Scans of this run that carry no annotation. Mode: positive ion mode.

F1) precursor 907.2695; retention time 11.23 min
ProductMz | abundance %
226.9504 | 100.0
362.9247 | 31.2
634.8726 | 23.3
494.5613 | 20.6
498.8925 | 19.4
904.5568 | 18.5
702.8655 | 15.3
770.8446 | 14.7
903.5623 | 14.0
771.8654 | 13.7
537.2328 | 11.7
567.8940 | 11.7
326.8759 | 11.2
632.2815 | 10.1
625.2658 | 9.6
126.1253 | 9.2
743.8393 | 8.9
703.8719 | 8.7
482.5409 | 8.5
231.9672 | 8.3
436.7643 | 8.3
444.8143 | 8.3
537.9202 | 8.3
330.8487 | 8.2
905.6204 | 8.2
158.9647 | 8.0
452.2816 | 8.0
810.5331 | 8.0
844.8206 | 8.0
211.0565 | 7.8
861.5998 | 7.8
446.8898 | 7.6
534.8832 | 7.6
177.9024 | 7.5
228.9494 | 7.5
417.0321 | 7.5

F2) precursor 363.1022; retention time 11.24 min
ProductMz | abundance %
226.9512 | 100.0
158.9620 | 63.3
361.1482 | 11.4
79.0306 | 9.1
83.0171 | 8.7
96.9259 | 5.9
346.2320 | 5.9
315.9468 | 5.8
90.9749 | 5.3
149.0215 | 5.2
332.3383 | 5.2
348.1005 | 5.2
361.3346 | 5.0
227.9517 | 4.9
158.9861 | 4.8
162.0768 | 4.8
184.8888 | 4.8
297.0099 | 4.8
319.1414 | 4.6
361.2244 | 4.6

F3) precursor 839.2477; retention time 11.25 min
ProductMz | abundance %
226.9488 | 100.0
702.8658 | 40.6
430.9124 | 39.3
566.8926 | 32.2
634.8680 | 19.1
158.9603 | 18.9
294.9350 | 16.6
362.9254 | 15.4
770.8539 | 15.2
498.9117 | 13.8
567.8867 | 11.6
149.0190 | 10.1
265.9618 | 10.1
168.0947 | 9.9
227.9581 | 9.7
228.9546 | 9.5
561.4409 | 9.5
570.9432 | 9.5
380.1188 | 9.1
441.2258 | 8.9
704.7736 | 8.9
772.2831 | 8.9
293.9555 | 8.7
361.3059 | 8.7
704.8708 | 8.7
464.8904 | 8.5
627.9598 | 8.5
771.8520 | 8.3
594.5261 | 8.1
235.1285 | 7.9
592.8631 | 7.9
742.6741 | 7.9
835.0820 | 7.9
400.7185 | 7.7
635.8777 | 7.7
738.9644 | 7.7

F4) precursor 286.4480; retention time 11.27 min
ProductMz | abundance %
284.2940 | 100.0
284.3296 | 67.1
218.9189 | 44.5
268.2972 | 34.8
144.1006 | 32.9
233.8992 | 32.9
236.9400 | 31.6
173.9338 | 30.3
206.0573 | 29.7
216.9396 | 28.4
158.9587 | 27.7
243.1469 | 27.7
174.1228 | 27.1
238.1851 | 27.1
226.2516 | 25.8
238.1421 | 23.2
243.9964 | 23.2
245.8773 | 23.2
246.1520 | 23.2
284.0989 | 22.6

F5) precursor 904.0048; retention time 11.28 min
ProductMz | abundance %
226.9498 | 100.0
362.9236 | 55.9
702.8666 | 28.1
770.8497 | 27.4
634.8710 | 26.6
430.9140 | 24.5
294.9465 | 20.6
424.4504 | 18.6
498.9006 | 17.1
567.8862 | 15.5
566.8918 | 14.6
900.6231 | 13.8
308.1478 | 11.1
421.2536 | 11.1
312.3043 | 10.9
625.2578 | 10.7
319.1988 | 10.5
515.8446 | 10.5
651.0558 | 9.9
539.3256 | 9.7
835.3707 | 9.7
833.0776 | 9.5
813.2569 | 9.3
404.2479 | 9.1
429.8652 | 9.1
837.4711 | 9.1
158.9605 | 8.7
181.0537 | 8.7
292.9606 | 8.7
565.2377 | 8.7
607.2358 | 8.7
849.2996 | 8.7
236.1719 | 8.5
863.5717 | 8.5
494.5796 | 8.2
605.2728 | 8.2

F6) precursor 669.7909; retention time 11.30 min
ProductMz | abundance %
226.9503 | 100.0
158.9616 | 50.2
430.9120 | 45.8
362.9307 | 26.9
667.3967 | 26.9
265.9587 | 24.9
498.9020 | 24.9
311.2911 | 18.5
504.2372 | 18.5
266.9624 | 17.5
268.9916 | 16.5
359.0706 | 16.2
239.2333 | 15.8
632.4245 | 15.8
283.2626 | 15.5
376.8751 | 15.5
640.4270 | 15.2
121.0997 | 14.8
199.0879 | 14.8
363.9282 | 14.8
667.4720 | 14.8
200.9480 | 14.5
507.5714 | 14.5
632.6260 | 14.5
313.1978 | 14.1
485.7994 | 14.1
629.4521 | 13.8
330.8494 | 13.5
331.2006 | 13.5
667.9792 | 13.1
232.1920 | 12.8
397.1737 | 12.8
501.7471 | 12.8
505.2162 | 12.8
530.8196 | 12.8
667.5311 | 12.8

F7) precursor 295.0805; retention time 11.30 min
ProductMz | abundance %
158.9617 | 100.0
226.9509 | 39.4
227.9535 | 12.8
161.1350 | 10.5
227.8315 | 9.3
209.8449 | 8.8
160.1319 | 7.6
293.2480 | 7.6
90.9750 | 7.2
128.9976 | 6.5
213.1173 | 6.3
293.1387 | 4.6

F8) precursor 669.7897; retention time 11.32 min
ProductMz | abundance %
226.9504 | 100.0
362.9235 | 65.3
159.9737 | 31.1
431.9260 | 28.0
294.9376 | 27.1
158.9604 | 25.8
230.9264 | 23.1
640.5331 | 23.1
667.0128 | 22.7
309.2944 | 21.8
318.2892 | 20.9
353.8115 | 20.4
156.9855 | 20.0
430.9177 | 20.0
453.0109 | 20.0
584.5598 | 20.0
666.8007 | 20.0
352.8465 | 19.5
463.8831 | 19.5
434.9749 | 18.2
427.8582 | 17.8
577.3754 | 17.8
295.9412 | 17.3
235.1241 | 16.9
665.9084 | 16.9
174.1437 | 16.4
421.8008 | 16.4
466.2088 | 16.4
232.8869 | 16.0
588.5740 | 15.6
598.4094 | 15.6
666.9460 | 15.6

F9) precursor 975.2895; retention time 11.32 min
ProductMz | abundance %
226.9506 | 100.0
494.5610 | 90.1
495.5646 | 38.5
362.9230 | 35.2
702.8685 | 31.9
838.8431 | 26.5
906.8196 | 20.4
430.9117 | 16.5
158.9625 | 15.4
294.9393 | 15.0
363.9358 | 14.6
496.5670 | 14.4
566.8808 | 13.8
703.8712 | 12.8
770.8528 | 12.8
497.5752 | 11.5
310.1453 | 10.7
523.4236 | 10.7
634.3239 | 10.5
523.2835 | 9.9
634.8777 | 9.9
674.2577 | 9.7
242.9221 | 9.3
972.5278 | 9.3
364.9348 | 9.1
367.8027 | 9.1
430.9548 | 9.1
438.4970 | 9.1
771.8450 | 9.1
877.3317 | 9.1
686.7253 | 8.9
227.9577 | 8.4
844.4427 | 8.2
462.8552 | 8.0
507.1144 | 8.0
528.9143 | 8.0

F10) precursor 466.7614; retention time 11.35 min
ProductMz | abundance %
464.5228 | 100.0
397.9719 | 71.9
173.9104 | 68.3
430.8027 | 68.3
158.9589 | 60.9
464.2946 | 57.3
465.2416 | 57.3
90.9732 | 54.9
463.7725 | 54.9
450.5159 | 52.4
226.9472 | 50.0
242.2841 | 50.0
400.2138 | 50.0
430.9142 | 48.8
330.9948 | 45.1
293.8983 | 43.9
436.0803 | 43.9
243.9453 | 40.2

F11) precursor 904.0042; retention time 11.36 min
ProductMz | abundance %
226.9497 | 100.0
430.9107 | 21.8
362.9249 | 20.2
566.8923 | 20.0
770.8515 | 19.0
702.8684 | 17.5
498.8916 | 17.0
634.8801 | 15.6
294.9339 | 14.5
158.9631 | 12.0
565.2820 | 10.0
492.2598 | 9.3
203.1034 | 9.1
494.5777 | 9.1
581.2908 | 8.9
703.7352 | 8.8
428.3365 | 8.4
262.1375 | 8.2
355.1795 | 8.1
826.8533 | 8.1
109.1047 | 7.9
363.9289 | 7.9
702.9121 | 7.9
382.2098 | 7.7
676.8602 | 7.7
462.8431 | 7.5
551.7020 | 7.5
401.9313 | 7.3
383.2686 | 7.2
623.2729 | 7.2
625.2623 | 7.2
762.6167 | 7.2
900.4929 | 7.2
242.9225 | 7.0
436.2673 | 7.0
459.3566 | 7.0

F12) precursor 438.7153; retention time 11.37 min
ProductMz | abundance %
371.1597 | 100.0
242.2829 | 46.0
373.1645 | 44.0
372.1603 | 25.3
214.2558 | 19.4
422.4426 | 18.3
252.0432 | 17.7
321.8632 | 16.6
212.8356 | 15.9
227.9487 | 15.9
253.9167 | 15.6
406.2183 | 15.2
437.1803 | 15.2
253.8723 | 14.9
149.0240 | 14.5
236.9919 | 14.5
271.9794 | 14.2
354.9764 | 13.8
369.1491 | 13.8
418.1997 | 13.8
302.8544 | 13.1
320.8217 | 13.1
322.8635 | 13.1
421.1840 | 13.1
436.3662 | 13.1
159.0740 | 12.5
304.1925 | 12.5
342.2268 | 12.5
436.5221 | 12.5

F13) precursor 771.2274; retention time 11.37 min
ProductMz | abundance %
226.9516 | 100.0
362.9266 | 36.7
634.8782 | 33.9
566.8834 | 31.8
498.9000 | 29.1
430.9162 | 25.1
158.9606 | 20.2
227.9495 | 12.3
702.8643 | 11.4
635.8750 | 9.4
769.5307 | 8.6
570.8818 | 8.0
767.7089 | 7.7
768.7158 | 7.6
499.0232 | 7.4
499.9019 | 7.4
636.8019 | 7.4
295.9340 | 7.0
388.8507 | 6.8
473.0865 | 6.8
567.8764 | 6.8
402.9445 | 6.5
726.6143 | 6.5
603.0228 | 6.4
236.1320 | 6.1
673.0543 | 6.1
768.5356 | 6.1
320.8645 | 5.9
294.9562 | 5.8
403.0603 | 5.8
566.7911 | 5.8
767.6294 | 5.8
769.4387 | 5.8
280.8516 | 5.6
631.8226 | 5.6
670.7746 | 5.6

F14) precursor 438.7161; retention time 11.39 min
ProductMz | abundance %
371.1598 | 100.0
214.2570 | 52.8
270.3181 | 49.6
226.9462 | 44.9
186.2305 | 42.5
376.8209 | 41.0
379.7000 | 37.8
372.1679 | 34.7
389.8674 | 34.7
194.1523 | 32.3
277.2351 | 32.3
305.1474 | 32.3
401.1808 | 31.5
231.1319 | 30.7
252.0493 | 30.7
279.1999 | 30.7
186.8855 | 29.1
344.8155 | 29.1
362.1802 | 29.1
227.9455 | 28.3
369.1431 | 28.3
243.9122 | 27.6
283.0498 | 27.6
242.2861 | 26.0

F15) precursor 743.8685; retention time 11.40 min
ProductMz | abundance %
741.4940 | 100.0
226.9472 | 58.5
158.9635 | 47.1
709.3875 | 36.4
631.3862 | 35.8
674.5931 | 35.2
142.9371 | 30.7
231.1349 | 30.7
265.9640 | 29.0
522.5859 | 26.7
701.4919 | 26.7
232.9080 | 25.6
419.2870 | 25.6
706.4757 | 25.6
740.4413 | 25.6
336.9280 | 25.0
498.9118 | 25.0
563.8906 | 25.0
494.5654 | 23.9
610.0250 | 23.9
321.1994 | 23.3
502.4870 | 23.3
660.8140 | 22.7
198.9727 | 22.2
517.2867 | 22.2
546.3949 | 22.2
599.2708 | 22.2
633.9376 | 22.2
677.5317 | 22.2
312.2934 | 21.6
472.9002 | 21.6
474.3075 | 21.6
672.3882 | 21.6
741.6055 | 21.6
430.9049 | 21.0
492.5633 | 21.0

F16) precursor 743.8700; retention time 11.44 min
ProductMz | abundance %
741.4888 | 100.0
226.9466 | 56.7
433.2473 | 44.4
631.3789 | 43.3
699.5297 | 25.0
362.9250 | 24.3
545.3687 | 23.9
534.3090 | 23.2
540.8901 | 23.2
430.9132 | 22.9
321.1623 | 21.8
632.3780 | 21.8
551.3571 | 20.8
633.3922 | 20.8
270.9875 | 18.3
613.3440 | 18.0
617.1492 | 17.6
434.2634 | 17.2
608.8685 | 17.2
242.9364 | 16.6
723.4816 | 16.6
197.9683 | 16.2
498.9140 | 16.2
533.2988 | 16.2
207.0942 | 15.8
726.4935 | 15.8
439.1533 | 15.5
291.1533 | 15.1
370.4079 | 15.1
641.4113 | 15.1
707.1285 | 15.1
333.2335 | 14.8
546.3717 | 14.8
583.8642 | 14.8
696.5490 | 14.8

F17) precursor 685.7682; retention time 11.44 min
ProductMz | abundance %
683.4251 | 100.0
158.9621 | 95.1
683.3626 | 68.9
226.9451 | 65.0
235.1303 | 59.2
145.0591 | 49.5
430.9090 | 46.6
447.9071 | 46.6
326.3320 | 45.6
386.1501 | 45.6
320.8557 | 43.7
683.5603 | 43.7
230.9192 | 42.7
431.9196 | 42.7
616.3487 | 42.7
362.9285 | 41.7
236.1185 | 40.8
290.9802 | 40.8
545.8809 | 40.8
658.9658 | 40.8
371.1588 | 39.8
534.2700 | 39.8
683.6071 | 39.8
159.9603 | 38.8
294.9444 | 38.8
386.8542 | 38.8
417.8969 | 38.8
332.9030 | 37.9
520.2664 | 37.9
456.8451 | 36.9
618.5749 | 36.9
619.5093 | 36.9
497.2664 | 35.9
653.4507 | 35.9
203.1502 | 35.0
295.0674 | 35.0

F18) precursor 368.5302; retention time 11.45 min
ProductMz | abundance %
282.3127 | 100.0
326.3385 | 61.2
283.3140 | 20.1
327.3394 | 19.1
308.3294 | 16.6
309.3351 | 12.8
301.0066 | 10.3
112.9066 | 8.7
135.0460 | 8.0
324.3218 | 8.0
252.8802 | 7.7
326.3875 | 7.7
267.1236 | 7.3
329.2572 | 7.3
229.9164 | 7.1
301.1413 | 7.1
116.1024 | 7.0
235.1259 | 7.0
258.8889 | 7.0
206.2647 | 6.6
234.9337 | 6.6
300.1476 | 6.6
322.2294 | 6.6
166.9043 | 6.4
313.3266 | 6.4
312.3216 | 5.2
184.8868 | 4.8

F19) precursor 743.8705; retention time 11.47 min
ProductMz | abundance %
631.3809 | 100.0
741.4842 | 48.9
433.2537 | 36.6
472.9012 | 35.6
725.4949 | 32.0
226.9466 | 31.4
644.7937 | 20.7
533.3003 | 20.4
741.5650 | 19.7
243.0703 | 19.4
534.3091 | 19.1
321.1603 | 18.4
567.0123 | 17.8
123.1200 | 17.5
433.3444 | 17.2
430.9029 | 16.8

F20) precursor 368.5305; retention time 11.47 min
ProductMz | abundance %
282.3131 | 100.0
326.3385 | 75.2
283.3166 | 28.6
327.3457 | 24.9
308.3306 | 13.8
131.0757 | 10.0
235.1234 | 9.5
284.3496 | 9.1
252.0393 | 8.7
261.8304 | 8.6
321.8588 | 8.6
101.0551 | 8.2
115.1101 | 8.0
252.8676 | 8.0
281.3145 | 8.0
253.8812 | 7.8
309.1046 | 7.8
100.0714 | 7.7
129.9845 | 7.5
270.2946 | 7.3
328.3465 | 7.3
135.0903 | 7.1
300.9763 | 7.1
232.8893 | 6.9
243.2317 | 6.9
184.8804 | 6.7
231.0649 | 6.6
284.2926 | 6.6
324.3161 | 6.6
366.1418 | 6.4
312.3241 | 6.0

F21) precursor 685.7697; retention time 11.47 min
ProductMz | abundance %
683.4292 | 100.0
226.9472 | 59.3
682.4960 | 37.1
618.5772 | 35.9
123.1134 | 27.5
668.4610 | 27.5
580.2749 | 26.9
650.8914 | 26.9
252.8708 | 26.3
402.3645 | 25.8
683.3071 | 25.2
450.9580 | 24.5
548.9222 | 24.5
634.8785 | 24.5
498.8974 | 24.0
637.9053 | 24.0
556.7539 | 23.4
617.3584 | 23.4
379.9048 | 22.8
430.9123 | 22.8
432.9552 | 22.8
461.3355 | 22.8
485.0398 | 22.8
488.8994 | 22.8
566.8749 | 22.8
599.2842 | 22.8
682.4251 | 22.8
140.0682 | 22.2
271.1655 | 22.2
315.8861 | 22.2
683.5204 | 22.2
429.3607 | 21.6
158.9657 | 21.0
683.7181 | 21.0
494.5558 | 19.8

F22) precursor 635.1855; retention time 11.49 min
ProductMz | abundance %
226.9504 | 100.0
362.9270 | 72.6
158.9624 | 49.2
430.9112 | 45.7
633.4510 | 16.6
227.9521 | 15.1
498.8940 | 13.6
431.9186 | 12.3
432.9241 | 11.8
631.5767 | 10.9
632.4583 | 10.4
569.3041 | 10.1
363.9297 | 9.2
437.1520 | 8.7
159.9661 | 8.2
250.2614 | 8.2
103.0150 | 8.1
271.1497 | 7.9
154.1216 | 7.7
266.2865 | 7.7
370.3101 | 7.7
587.4689 | 7.7
272.6952 | 7.6
282.2905 | 7.6
374.2991 | 7.4
310.2994 | 7.2
593.4449 | 7.2
598.3750 | 7.2
631.4217 | 7.2
632.5862 | 7.2
502.9467 | 7.1
592.5533 | 7.1
156.9854 | 6.9
286.9026 | 6.9
633.6107 | 6.9
90.9749 | 6.7

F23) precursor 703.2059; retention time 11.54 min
ProductMz | abundance %
430.9124 | 100.0
226.9494 | 70.5
362.9253 | 46.2
566.8832 | 25.6
498.9014 | 23.3
158.9610 | 21.2
262.1762 | 16.7
431.9192 | 14.7
634.8796 | 13.9
146.1135 | 7.7
669.9682 | 7.5
663.4623 | 7.4
228.9520 | 7.1
377.3108 | 5.8
141.1228 | 5.5
363.9233 | 5.4
701.3933 | 5.4
700.5897 | 5.3
227.9490 | 5.1
700.8846 | 5.1
700.9928 | 5.1
124.9373 | 5.0
92.9458 | 4.7
499.9003 | 4.7
670.9893 | 4.6
168.8848 | 4.5
364.9348 | 4.5
223.0925 | 4.4
535.2698 | 4.4
699.9730 | 4.4
587.0336 | 4.3
345.1659 | 4.2
445.3011 | 4.2
495.2642 | 4.2
698.9948 | 4.2
699.4870 | 4.2

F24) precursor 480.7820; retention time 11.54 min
ProductMz | abundance %
256.2604 | 100.0
441.2958 | 81.9
464.5121 | 69.9
189.8536 | 62.6
158.0989 | 60.2
226.2659 | 60.2
350.4128 | 60.2
240.2741 | 59.0
364.0070 | 56.6
442.2915 | 55.4
284.1685 | 54.2
256.8255 | 50.6
385.2351 | 50.6
452.8784 | 50.6
229.2326 | 49.4
184.8858 | 48.2
479.1858 | 47.0
257.2636 | 45.8
268.2963 | 45.8
437.9960 | 45.8
321.1631 | 43.4
403.8706 | 43.4
438.9751 | 43.4
447.0706 | 43.4
322.2588 | 42.2
371.1559 | 42.2
400.3116 | 42.2
228.2291 | 37.3
284.2898 | 36.1
445.3004 | 36.1

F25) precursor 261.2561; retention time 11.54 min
ProductMz | abundance %
189.9880 | 100.0
180.9461 | 83.0
259.0977 | 83.0
178.9896 | 77.3
158.8002 | 71.7

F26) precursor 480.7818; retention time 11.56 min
ProductMz | abundance %
441.3001 | 100.0
256.2614 | 96.4
228.2435 | 52.2
319.1122 | 46.0
435.3677 | 46.0
299.2181 | 39.8
403.3586 | 39.8
461.4932 | 39.8
382.4023 | 37.2
478.5264 | 37.2
109.0999 | 36.3
139.1277 | 36.3
242.2828 | 36.3
400.2953 | 36.3
174.9370 | 35.4
133.0787 | 34.5
296.3271 | 34.5
385.1972 | 34.5
228.2694 | 33.6
385.2362 | 33.6
421.8238 | 33.6
478.2316 | 33.6
450.2353 | 32.7
355.0876 | 31.9
196.0611 | 31.0
445.2719 | 26.5
257.2639 | 24.8

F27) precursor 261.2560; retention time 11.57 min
ProductMz | abundance %
188.9853 | 100.0
259.1038 | 93.3
198.0302 | 85.0
259.2746 | 76.7
180.9876 | 71.7
259.1647 | 68.3

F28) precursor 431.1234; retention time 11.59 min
ProductMz | abundance %
226.9495 | 100.0
158.9619 | 17.4
362.9255 | 10.1
227.9524 | 6.7
320.8565 | 5.2
228.9541 | 4.9
429.2424 | 4.5
184.8840 | 3.1
228.9887 | 2.9
428.2264 | 2.9
295.0921 | 2.7
415.2566 | 2.6
429.3936 | 2.6
90.9747 | 2.5
283.2602 | 2.4
185.8882 | 2.3
226.8499 | 2.3
362.1795 | 2.3
428.7383 | 2.2
294.9361 | 2.2
240.0582 | 2.1
321.1488 | 2.1
429.4514 | 2.1
227.9806 | 2.0
278.2592 | 2.0
296.3376 | 2.0
311.2984 | 2.0

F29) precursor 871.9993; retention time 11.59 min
ProductMz | abundance %
593.2740 | 100.0
533.2499 | 65.8
226.9504 | 60.3
592.2675 | 60.1
566.8853 | 36.2
594.2770 | 34.4
430.9101 | 31.0
362.9178 | 24.3
158.9621 | 19.4
498.8974 | 17.0
535.2601 | 12.5
869.6366 | 11.7
529.1600 | 11.5
214.9886 | 11.1
693.8961 | 10.7
185.1564 | 10.3
292.9495 | 10.1
466.2376 | 9.9
146.9999 | 9.7
741.9193 | 9.7
191.9264 | 9.5
265.8900 | 9.5
432.9262 | 9.5
869.7404 | 9.3
869.9543 | 9.3
264.9272 | 9.1
270.2750 | 9.1
459.2080 | 9.1
227.9552 | 8.9
473.8257 | 8.9
680.0187 | 8.9
774.6115 | 8.9
801.7030 | 8.9
838.0558 | 8.9
174.1511 | 8.7
544.9622 | 8.7

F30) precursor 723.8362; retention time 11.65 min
ProductMz | abundance %
685.4342 | 100.0
686.4359 | 52.1
721.4659 | 31.4
226.9509 | 28.8
658.6122 | 11.5
719.9181 | 9.4
228.9556 | 8.0
687.4377 | 8.0
629.0961 | 7.6
388.8969 | 7.0
474.7444 | 6.7
451.9093 | 6.6
705.0048 | 6.6
178.9789 | 6.1
498.8619 | 6.1
447.9048 | 6.0
158.9593 | 5.8
189.0484 | 5.8
719.8060 | 5.8
279.1661 | 5.7
336.8181 | 5.7
452.5270 | 5.7
537.2512 | 5.7
593.5696 | 5.7
720.5730 | 5.7
457.3397 | 5.6
262.8650 | 5.4
319.2618 | 5.4
508.7633 | 5.4
566.9081 | 5.4
712.8988 | 5.4
243.9366 | 5.3
510.5547 | 5.3
270.0003 | 5.1
717.8695 | 5.1
592.8201 | 4.8

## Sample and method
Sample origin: Cyanobacteria
Instrument: maXis
Study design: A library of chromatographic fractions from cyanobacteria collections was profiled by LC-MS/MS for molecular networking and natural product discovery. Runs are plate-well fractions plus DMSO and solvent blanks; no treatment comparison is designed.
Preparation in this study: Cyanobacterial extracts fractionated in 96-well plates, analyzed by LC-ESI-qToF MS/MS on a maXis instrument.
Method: LC-ESI-qToF MS/MS, maXis
Dataset: Cyanobacteria
